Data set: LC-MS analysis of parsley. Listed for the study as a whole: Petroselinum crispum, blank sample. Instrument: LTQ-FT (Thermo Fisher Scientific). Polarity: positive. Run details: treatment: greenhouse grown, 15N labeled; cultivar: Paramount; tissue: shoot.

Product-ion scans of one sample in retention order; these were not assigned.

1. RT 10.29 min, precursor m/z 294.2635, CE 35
	234.872/0.029
	248.925/1.000
	252.960/0.062
	275.979/0.093

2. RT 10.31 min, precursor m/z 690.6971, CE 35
	428.033/0.368
	447.254/0.370
	558.874/1.000
	560.985/0.769
	576.995/0.727
	644.529/0.342
	668.255/0.649
	673.037/0.539
	676.118/0.226

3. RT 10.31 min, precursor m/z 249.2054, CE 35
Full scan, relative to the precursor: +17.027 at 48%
	100.928/0.060
	114.895/0.355
	116.977/0.118
	172.983/1.000
	174.983/0.090
	189.073/0.033
	203.038/0.156
	204.993/0.031
	221.170/0.036
	226.147/0.021
	230.995/0.204

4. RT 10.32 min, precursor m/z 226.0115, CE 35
	179.786/0.067
	183.973/0.033
	184.993/1.000
	202.878/0.237
	204.976/0.143
	207.153/0.037
	208.042/0.060
	209.041/0.023
	210.066/0.032
	210.977/0.020
	217.023/0.040

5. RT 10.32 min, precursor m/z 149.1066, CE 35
	130.942/1.000

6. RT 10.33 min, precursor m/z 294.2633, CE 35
	235.012/0.026
	248.892/1.000
	252.979/0.069
	275.914/0.058

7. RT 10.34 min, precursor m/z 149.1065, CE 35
	130.999/1.000

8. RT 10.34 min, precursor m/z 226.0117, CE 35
	100.016/0.025
	105.035/0.052
	120.121/0.074
	146.855/0.041
	180.070/0.055
	182.062/0.037
	184.977/1.000
	198.177/0.021
	204.042/0.033
	208.157/0.076
	209.011/0.034
	214.059/0.038
	216.887/0.040
	219.855/0.026

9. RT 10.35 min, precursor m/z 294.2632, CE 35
	173.029/0.032
	235.033/0.040
	248.187/0.165
	249.022/1.000
	252.909/0.054
	275.923/0.069

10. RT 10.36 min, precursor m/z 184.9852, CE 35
	141.069/0.784
	143.938/1.000
	161.813/0.022
	167.076/0.021

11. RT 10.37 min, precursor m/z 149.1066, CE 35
	130.967/1.000

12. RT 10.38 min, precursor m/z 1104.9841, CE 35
	996.270/0.386
	1089.888/1.000

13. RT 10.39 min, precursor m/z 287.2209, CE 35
	174.885/0.098
	177.135/0.096
	203.007/0.459
	223.105/0.114
	224.956/0.212
	229.075/0.131
	240.930/0.178
	245.164/0.112
	246.004/0.414
	256.757/0.133
	264.003/0.162
	269.066/1.000
	270.134/0.105
	278.253/0.129

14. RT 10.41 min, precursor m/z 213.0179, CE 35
	69.024/0.125
	83.048/0.114
	87.986/0.246
	121.149/0.234
	127.021/0.134
	135.047/0.119
	149.128/0.102
	153.163/0.110
	154.033/0.126
	168.824/0.230
	177.130/0.376
	195.139/1.000
	196.199/0.097
	204.123/0.156

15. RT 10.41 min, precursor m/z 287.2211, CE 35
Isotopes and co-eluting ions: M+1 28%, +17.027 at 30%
	149.142/0.078
	157.143/0.077
	202.923/0.511
	222.992/0.112
	225.117/0.292
	231.082/0.193
	241.067/0.141
	245.099/0.095
	245.884/0.306
	259.113/0.185
	265.856/0.080
	269.278/1.000
	277.880/0.094
	278.853/0.092

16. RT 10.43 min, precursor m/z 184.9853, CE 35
	139.947/0.024
	141.006/0.806
	143.829/1.000
	161.831/0.032
	167.080/0.026

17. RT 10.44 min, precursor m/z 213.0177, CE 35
	87.969/0.185
	111.147/0.074
	148.999/0.084
	154.017/0.091
	166.873/0.520
	171.202/0.257
	171.881/0.285
	177.013/0.134
	180.807/0.103
	185.159/0.080
	186.083/0.127
	195.046/1.000
	200.844/0.087
	204.067/0.248

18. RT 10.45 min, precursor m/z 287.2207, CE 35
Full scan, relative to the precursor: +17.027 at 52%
	111.018/0.072
	199.241/0.104
	203.024/0.292
	216.971/0.073
	222.864/0.102
	224.859/0.201
	241.298/0.209
	245.273/0.146
	245.963/0.131
	259.171/0.191
	264.165/0.094
	269.179/1.000
	270.242/0.170
	277.977/0.224

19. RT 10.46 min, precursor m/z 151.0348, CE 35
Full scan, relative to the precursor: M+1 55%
	109.873/1.000
	127.884/0.048
	132.007/0.099
	133.044/0.045

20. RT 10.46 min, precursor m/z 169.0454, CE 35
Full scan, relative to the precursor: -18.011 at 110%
	108.982/0.025
	127.933/1.000
	145.923/0.058
	150.966/0.030

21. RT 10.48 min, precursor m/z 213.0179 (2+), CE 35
	85.027/0.066
	88.042/0.128
	107.062/0.080
	148.789/0.078
	153.037/0.067
	155.147/0.088
	166.861/0.587
	171.157/0.079
	171.958/0.248
	176.929/0.129
	185.052/0.101
	194.965/1.000
	203.160/0.057
	204.027/0.115

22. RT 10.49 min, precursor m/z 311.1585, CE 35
	149.054/0.024
	227.088/0.228
	265.101/0.042
	269.929/0.027
	275.131/0.330
	283.121/0.044
	293.118/1.000

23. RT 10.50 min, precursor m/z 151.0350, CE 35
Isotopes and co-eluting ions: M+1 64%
	109.861/1.000
	127.892/0.041
	132.013/0.071
	133.089/0.031

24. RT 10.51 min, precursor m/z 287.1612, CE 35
	161.033/0.042
	174.944/0.068
	186.977/0.085
	201.103/0.039
	203.070/0.295
	223.144/0.086
	224.976/0.192
	227.977/0.039
	229.163/0.119
	241.186/0.144
	245.979/0.118
	255.125/0.053
	259.060/0.096
	269.127/1.000

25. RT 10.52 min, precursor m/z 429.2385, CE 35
	193.154/0.061
	198.999/0.065
	257.225/0.073
	287.318/0.076
	316.238/0.063
	317.169/0.070
	327.359/0.157
	360.900/0.075
	371.223/0.311
	383.062/0.354
	385.037/0.133
	393.194/0.088
	400.274/0.072
	411.274/1.000

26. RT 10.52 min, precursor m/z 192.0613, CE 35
	60.980/0.187
	62.075/0.073
	85.017/0.069
	119.004/0.132
	130.953/1.000
	132.040/0.523
	147.053/0.038
	149.976/0.098
	150.975/0.127
	156.118/0.050
	164.049/0.093
	171.195/0.109
	174.032/0.091
	176.998/0.061

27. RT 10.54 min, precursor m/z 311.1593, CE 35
	149.017/0.035
	224.979/0.042
	227.145/0.264
	265.187/0.051
	269.890/0.036
	275.184/0.314
	283.166/0.047
	293.224/1.000

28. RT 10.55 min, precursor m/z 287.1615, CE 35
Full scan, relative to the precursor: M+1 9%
	123.876/0.057
	161.085/0.059
	168.220/0.066
	174.900/0.119
	201.020/0.063
	203.054/0.537
	222.877/0.158
	225.078/0.228
	230.864/0.062
	241.167/0.171
	243.226/0.070
	246.126/0.136
	259.093/0.127
	269.262/1.000

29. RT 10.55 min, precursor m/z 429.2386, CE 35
	174.933/0.109
	187.029/0.094
	199.129/0.119
	236.928/0.097
	265.229/0.113
	275.344/0.237
	311.147/0.099
	344.941/0.360
	360.968/0.189
	371.398/0.179
	383.020/0.364
	393.128/0.398
	401.177/0.181
	411.257/1.000

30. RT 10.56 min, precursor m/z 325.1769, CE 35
	212.073/0.028
	240.998/0.044
	268.215/1.000
	269.239/0.524
	307.147/0.031

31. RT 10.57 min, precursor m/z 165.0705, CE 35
	102.898/1.000
	147.060/0.025

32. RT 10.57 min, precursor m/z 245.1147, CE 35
	123.030/0.058
	141.924/0.054
	143.121/0.107
	162.929/0.062
	184.905/0.058
	187.114/0.056
	189.047/0.086
	198.939/0.150
	200.881/0.067
	203.812/1.000
	217.203/0.270
	221.850/0.139
	227.051/0.860
	228.110/0.102

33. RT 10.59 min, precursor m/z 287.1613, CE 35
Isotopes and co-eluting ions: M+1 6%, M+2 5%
	122.897/0.179
	124.960/0.204
	173.169/0.165
	175.067/0.267
	203.041/0.246
	213.252/0.233
	225.018/0.553
	227.202/0.272
	229.197/0.189
	241.043/0.560
	243.126/0.277
	245.151/0.235
	268.279/0.920
	269.182/1.000

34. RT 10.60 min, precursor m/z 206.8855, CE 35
	131.111/0.718
	132.886/0.246
	142.961/0.185
	145.018/0.169
	151.036/0.516
	163.122/0.132
	164.921/0.527
	165.827/0.104
	175.951/0.099
	178.231/0.068
	179.047/0.199
	188.125/0.258
	189.052/1.000
	190.952/0.190

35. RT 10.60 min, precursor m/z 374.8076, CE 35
	290.704/1.000

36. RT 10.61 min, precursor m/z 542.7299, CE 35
	290.742/0.114
	374.597/0.057
	458.471/1.000

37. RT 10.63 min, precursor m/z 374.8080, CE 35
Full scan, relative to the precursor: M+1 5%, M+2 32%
	290.712/1.000

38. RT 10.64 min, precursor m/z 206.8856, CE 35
	113.079/0.120
	131.113/1.000
	133.076/0.205
	135.112/0.100
	143.159/0.119
	145.120/0.108
	151.026/0.291
	164.953/0.121
	177.115/0.114
	178.131/0.155
	179.171/0.084
	183.173/0.147
	189.087/0.308
	191.212/0.259

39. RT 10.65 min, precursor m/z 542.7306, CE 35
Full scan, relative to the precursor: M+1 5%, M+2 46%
	290.844/0.125
	374.625/0.065
	458.482/1.000

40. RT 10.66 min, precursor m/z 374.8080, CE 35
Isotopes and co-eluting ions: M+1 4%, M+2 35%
	290.735/1.000

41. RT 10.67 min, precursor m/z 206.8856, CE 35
	122.844/1.000

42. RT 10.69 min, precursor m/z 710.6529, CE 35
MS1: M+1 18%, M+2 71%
	290.840/0.043
	458.049/0.044
	458.669/0.182
	542.473/1.000
	625.694/0.020
	626.391/0.154

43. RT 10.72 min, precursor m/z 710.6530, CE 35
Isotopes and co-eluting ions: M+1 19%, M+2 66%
	290.719/0.053
	374.674/0.021
	457.930/0.021
	458.546/0.203
	542.399/1.000
	626.347/0.174

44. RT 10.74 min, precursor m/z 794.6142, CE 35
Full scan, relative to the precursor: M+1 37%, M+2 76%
	290.804/0.052
	541.874/0.094
	542.485/1.000
	625.568/0.035
	626.294/0.430
	709.582/0.110
	710.268/0.539

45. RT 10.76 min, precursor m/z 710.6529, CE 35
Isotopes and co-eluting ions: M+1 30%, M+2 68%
	290.862/0.053
	374.655/0.025
	458.548/0.228
	542.429/1.000
	625.822/0.036
	626.450/0.166

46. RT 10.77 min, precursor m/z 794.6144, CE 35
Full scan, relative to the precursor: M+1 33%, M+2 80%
	290.714/0.049
	458.480/0.207
	542.493/1.000
	625.716/0.086
	626.403/0.323
	709.569/0.077
	710.423/0.466

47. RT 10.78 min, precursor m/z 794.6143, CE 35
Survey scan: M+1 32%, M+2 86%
	290.747/0.046
	457.977/0.022
	542.514/1.000
	625.840/0.096
	626.532/0.301
	709.587/0.116
	710.266/0.489

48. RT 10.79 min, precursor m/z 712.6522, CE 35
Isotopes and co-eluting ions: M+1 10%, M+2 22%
	290.732/0.034
	292.721/0.039
	458.469/0.111
	459.831/0.045
	460.560/0.202
	542.422/0.345
	543.924/0.210
	544.604/1.000
	626.339/0.051
	627.573/0.041
	628.400/0.241

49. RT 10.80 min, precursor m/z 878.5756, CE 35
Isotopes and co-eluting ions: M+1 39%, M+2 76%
	290.773/0.093
	458.052/0.074
	458.732/0.167
	542.561/1.000
	625.979/0.149
	626.583/0.172
	709.881/0.332
	710.500/0.458
	793.689/0.307
	794.312/0.731

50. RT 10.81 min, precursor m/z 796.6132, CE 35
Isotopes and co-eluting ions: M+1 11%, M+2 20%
	290.859/0.059
	292.819/0.032
	458.481/0.120
	460.557/0.162
	542.455/0.457
	544.356/1.000
	626.350/0.144
	627.680/0.125
	628.465/0.391
	710.291/0.092
	711.442/0.139
	712.368/0.676

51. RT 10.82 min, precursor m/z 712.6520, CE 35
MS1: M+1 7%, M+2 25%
	290.755/0.032
	292.708/0.047
	542.472/0.341
	543.836/0.170
	544.491/1.000
	626.497/0.037
	627.761/0.071
	628.423/0.233

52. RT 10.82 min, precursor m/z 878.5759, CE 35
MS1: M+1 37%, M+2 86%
	290.900/0.088
	541.798/0.065
	542.650/0.767
	626.266/0.417
	709.642/0.142
	710.275/0.572
	794.087/1.000

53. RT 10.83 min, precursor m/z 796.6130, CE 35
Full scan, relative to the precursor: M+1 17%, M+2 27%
	290.757/0.038
	292.788/0.024
	460.441/0.170
	542.434/0.398
	544.452/1.000
	626.403/0.094
	627.763/0.126
	628.385/0.358
	709.807/0.023
	710.418/0.077
	711.525/0.121
	712.261/0.650

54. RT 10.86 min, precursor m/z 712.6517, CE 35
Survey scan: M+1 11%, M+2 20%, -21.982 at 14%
	290.791/0.062
	374.707/0.024
	458.020/0.024
	458.768/0.117
	460.467/0.204
	542.423/0.322
	544.427/1.000
	626.329/0.060
	627.762/0.052
	628.522/0.397
	670.409/0.024

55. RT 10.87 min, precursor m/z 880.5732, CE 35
	458.530/0.072
	460.784/0.084
	542.534/0.189
	544.446/0.276
	626.377/0.062
	628.251/0.277
	710.269/0.095
	711.765/0.094
	712.383/0.393
	794.211/0.054
	795.801/0.286
	796.445/1.000
	837.763/0.061
	838.516/0.104

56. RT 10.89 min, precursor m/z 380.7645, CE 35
	296.742/1.000

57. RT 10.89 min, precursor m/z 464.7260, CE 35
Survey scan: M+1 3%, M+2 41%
	380.687/1.000

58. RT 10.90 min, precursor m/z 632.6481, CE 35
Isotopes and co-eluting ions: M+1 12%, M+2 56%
	380.717/0.089
	464.588/0.369
	547.883/0.149
	548.499/1.000

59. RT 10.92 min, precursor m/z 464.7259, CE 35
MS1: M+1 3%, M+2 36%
	380.657/1.000

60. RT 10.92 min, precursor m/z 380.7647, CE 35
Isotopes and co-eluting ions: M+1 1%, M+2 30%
	296.752/1.000

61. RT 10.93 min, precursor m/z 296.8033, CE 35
	212.818/1.000

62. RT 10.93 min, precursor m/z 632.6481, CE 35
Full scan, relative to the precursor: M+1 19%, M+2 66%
	380.689/0.082
	548.435/1.000

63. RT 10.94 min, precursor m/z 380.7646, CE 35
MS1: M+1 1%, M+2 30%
	296.717/1.000

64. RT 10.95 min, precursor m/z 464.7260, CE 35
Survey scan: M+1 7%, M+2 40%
	380.735/1.000

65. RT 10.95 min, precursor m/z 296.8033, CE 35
	212.797/1.000

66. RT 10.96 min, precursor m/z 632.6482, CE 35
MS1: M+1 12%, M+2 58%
	380.724/0.068
	464.654/0.339
	548.477/1.000

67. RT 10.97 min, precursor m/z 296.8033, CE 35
	212.854/1.000

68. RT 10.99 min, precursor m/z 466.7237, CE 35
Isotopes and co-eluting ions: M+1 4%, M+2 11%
	380.716/0.168
	382.650/1.000

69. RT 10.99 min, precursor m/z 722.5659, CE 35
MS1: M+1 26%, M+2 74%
	554.663/0.115
	638.476/1.000
	679.482/0.025
	680.431/0.050

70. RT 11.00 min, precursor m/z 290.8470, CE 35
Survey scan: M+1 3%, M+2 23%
	122.899/0.022
	206.806/1.000

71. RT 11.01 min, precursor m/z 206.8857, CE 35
	113.134/0.034
	125.105/0.048
	130.129/0.090
	131.085/1.000
	135.078/0.177
	142.835/0.050

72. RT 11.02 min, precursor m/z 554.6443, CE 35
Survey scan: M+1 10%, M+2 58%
	470.672/1.000
	512.652/0.036

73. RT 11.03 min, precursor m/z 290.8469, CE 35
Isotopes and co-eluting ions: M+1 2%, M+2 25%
	122.909/0.024
	206.792/1.000

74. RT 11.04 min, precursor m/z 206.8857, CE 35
	113.088/0.137
	131.089/1.000
	161.006/0.057
	162.123/0.098
	189.012/0.044

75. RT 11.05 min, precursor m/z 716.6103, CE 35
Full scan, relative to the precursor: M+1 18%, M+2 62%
	464.735/0.031
	548.472/0.167
	632.431/1.000

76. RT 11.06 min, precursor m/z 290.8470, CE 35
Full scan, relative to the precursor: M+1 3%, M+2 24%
	122.891/0.022
	206.841/1.000

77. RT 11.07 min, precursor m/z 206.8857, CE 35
	130.148/0.254
	131.047/1.000
	135.124/0.089
	137.012/0.039
	176.979/0.103

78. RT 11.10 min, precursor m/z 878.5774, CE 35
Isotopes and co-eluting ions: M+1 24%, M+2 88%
	290.741/0.065
	541.947/0.087
	542.633/0.693
	625.643/0.069
	626.479/0.289
	709.570/0.069
	710.258/0.518
	794.118/1.000

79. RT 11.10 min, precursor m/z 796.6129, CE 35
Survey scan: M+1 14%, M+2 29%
	290.831/0.061
	460.511/0.175
	542.407/0.432
	544.480/1.000
	625.724/0.050
	626.326/0.088
	627.690/0.121
	628.513/0.449
	709.893/0.030
	710.565/0.071
	711.556/0.096
	712.221/0.822

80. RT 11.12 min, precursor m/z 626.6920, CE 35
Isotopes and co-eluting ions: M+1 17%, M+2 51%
	458.487/0.149
	520.583/0.029
	542.393/1.000

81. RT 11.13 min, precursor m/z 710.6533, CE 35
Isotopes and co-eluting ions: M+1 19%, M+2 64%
	290.925/0.087
	458.546/0.278
	542.068/0.324
	542.710/0.959
	544.592/0.020
	574.568/0.021
	603.577/0.027
	604.460/0.120
	625.975/0.495
	626.874/1.000
	646.606/0.032
	650.689/0.030

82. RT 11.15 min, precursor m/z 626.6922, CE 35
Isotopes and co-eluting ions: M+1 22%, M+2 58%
	458.536/0.185
	520.651/0.039
	541.850/0.094
	542.469/1.000

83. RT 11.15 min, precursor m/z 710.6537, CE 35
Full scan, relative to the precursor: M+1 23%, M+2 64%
	457.834/0.021
	458.517/0.158
	541.915/0.105
	542.538/1.000
	543.255/0.032
	544.666/0.029
	590.583/0.020
	604.634/0.099
	626.217/0.691
	626.968/0.570
	650.491/0.068
	664.532/0.042

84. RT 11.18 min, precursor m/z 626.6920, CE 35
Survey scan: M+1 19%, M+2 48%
	290.817/0.023
	458.524/0.167
	520.543/0.024
	542.439/1.000

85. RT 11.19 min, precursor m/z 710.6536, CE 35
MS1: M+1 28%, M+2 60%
	290.756/0.047
	458.019/0.052
	541.854/0.121
	542.496/1.000
	544.657/0.022
	604.468/0.094
	625.748/0.107
	626.554/0.612
	650.580/0.024

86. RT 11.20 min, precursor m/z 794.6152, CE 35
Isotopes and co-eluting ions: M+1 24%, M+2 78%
	290.756/0.048
	458.485/0.191
	542.431/1.000
	626.206/0.412
	628.452/0.022
	688.459/0.035
	709.658/0.143
	710.410/0.526

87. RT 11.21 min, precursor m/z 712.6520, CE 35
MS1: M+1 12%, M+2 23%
	290.781/0.033
	292.864/0.077
	458.473/0.040
	460.548/0.081
	542.103/0.024
	542.724/0.190
	544.243/0.546
	545.141/0.079
	606.315/0.029
	625.713/0.029
	626.750/0.198
	627.930/1.000
	628.794/0.754
	666.381/0.034

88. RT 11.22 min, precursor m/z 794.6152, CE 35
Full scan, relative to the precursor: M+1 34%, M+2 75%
	290.840/0.040
	542.503/1.000
	626.283/0.438
	709.690/0.124
	710.418/0.474

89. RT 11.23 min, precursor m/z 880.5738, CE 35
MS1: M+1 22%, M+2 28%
	290.817/0.059
	458.551/0.137
	460.675/0.145
	542.430/0.430
	544.476/0.810
	626.311/0.128
	628.332/0.358
	710.195/0.219
	711.342/0.057
	712.233/0.683
	794.198/0.086
	795.340/0.118
	796.264/1.000
	834.474/0.070

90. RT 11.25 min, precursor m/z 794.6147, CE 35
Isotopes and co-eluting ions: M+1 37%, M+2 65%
	290.727/0.052
	542.435/1.000
	626.261/0.410
	688.344/0.024
	709.574/0.093
	710.392/0.521

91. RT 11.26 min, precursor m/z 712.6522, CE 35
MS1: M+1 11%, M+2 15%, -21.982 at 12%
	292.720/0.026
	458.836/0.044
	459.668/0.026
	542.614/0.133
	543.943/0.170
	544.630/0.581
	576.054/0.043
	582.930/0.023
	606.456/0.026
	615.133/0.022
	626.894/0.198
	627.964/1.000
	628.935/0.660
	666.662/0.109
